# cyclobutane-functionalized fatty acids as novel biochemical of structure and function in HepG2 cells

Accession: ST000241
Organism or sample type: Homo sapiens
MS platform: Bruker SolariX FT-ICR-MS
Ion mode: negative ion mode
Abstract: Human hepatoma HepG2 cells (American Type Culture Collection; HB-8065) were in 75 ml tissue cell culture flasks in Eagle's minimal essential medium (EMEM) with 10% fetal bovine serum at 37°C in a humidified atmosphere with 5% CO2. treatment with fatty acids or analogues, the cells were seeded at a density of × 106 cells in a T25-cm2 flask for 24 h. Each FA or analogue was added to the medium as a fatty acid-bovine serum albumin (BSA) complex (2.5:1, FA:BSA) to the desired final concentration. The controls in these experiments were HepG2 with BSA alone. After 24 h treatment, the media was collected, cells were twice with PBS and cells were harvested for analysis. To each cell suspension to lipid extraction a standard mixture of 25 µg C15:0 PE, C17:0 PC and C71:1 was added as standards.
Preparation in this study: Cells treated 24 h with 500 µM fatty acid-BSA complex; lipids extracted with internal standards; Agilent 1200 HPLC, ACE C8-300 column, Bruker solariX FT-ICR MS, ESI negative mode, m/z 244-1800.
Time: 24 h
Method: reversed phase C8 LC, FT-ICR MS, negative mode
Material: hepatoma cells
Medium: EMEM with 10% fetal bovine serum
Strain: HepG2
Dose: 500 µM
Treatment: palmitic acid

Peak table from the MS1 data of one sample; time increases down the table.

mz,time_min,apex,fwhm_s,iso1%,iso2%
826.087,0.67,1.2e5,15,-,-
670.073,0.87,1.1e5,45,-,-
827.083,1.46,6.7e4,7,-,-
671.068,2.73,8.9e4,8,-,-
827.083,2.95,1.1e5,5,-,-
648.436,3.04,7.3e4,7,-,-
648.421,4.51,6.8e4,6,-,-
670.074,4.97,1.2e5,39,-,-
670.073,5.52,1.2e5,38,-,-
827.084,5.79,8.5e4,5,-,-
648.378,6.43,7.0e4,9,-,-
671.068,6.85,7.3e4,21,-,-
671.069,9.13,8.2e4,18,-,-
671.070,9.71,7.7e4,8,-,-
827.085,9.82,9.0e4,13,-,-
671.069,10.52,1.0e5,21,-,-
450.148,11.04,9.5e4,16,-,-
827.084,11.12,8.1e4,7,-,-
447.129,11.30,1.2e5,9,-,-
671.069,11.46,9.3e4,6,-,-
827.085,11.62,8.3e4,6,-,-
459.197,11.76,8.4e4,48,-,-
827.084,11.88,9.4e4,10,-,-
827.084,12.10,7.4e4,8,-,-
827.084,13.09,8.9e4,11,-,-
671.068,13.10,8.7e4,13,-,-
671.069,13.68,8.7e4,11,-,-
827.084,13.74,1.1e5,11,-,-
388.151,13.82,9.8e4,8,-,-
671.069,13.91,9.2e4,15,-,-
827.085,14.03,1.0e5,17,-,-
265.146,14.03,8.3e4,9,-,-
671.068,14.24,8.3e4,5,-,-
671.068,14.36,8.4e4,6,-,-
649.002,14.46,5.8e4,6,-,-
827.085,15.10,1.1e5,24,-,-
807.575,15.30,6.8e4,10,-,-
311.166,15.33,7.0e4,12,-,-
827.083,15.73,1.1e5,10,-,-
649.299,15.88,7.6e4,9,-,-
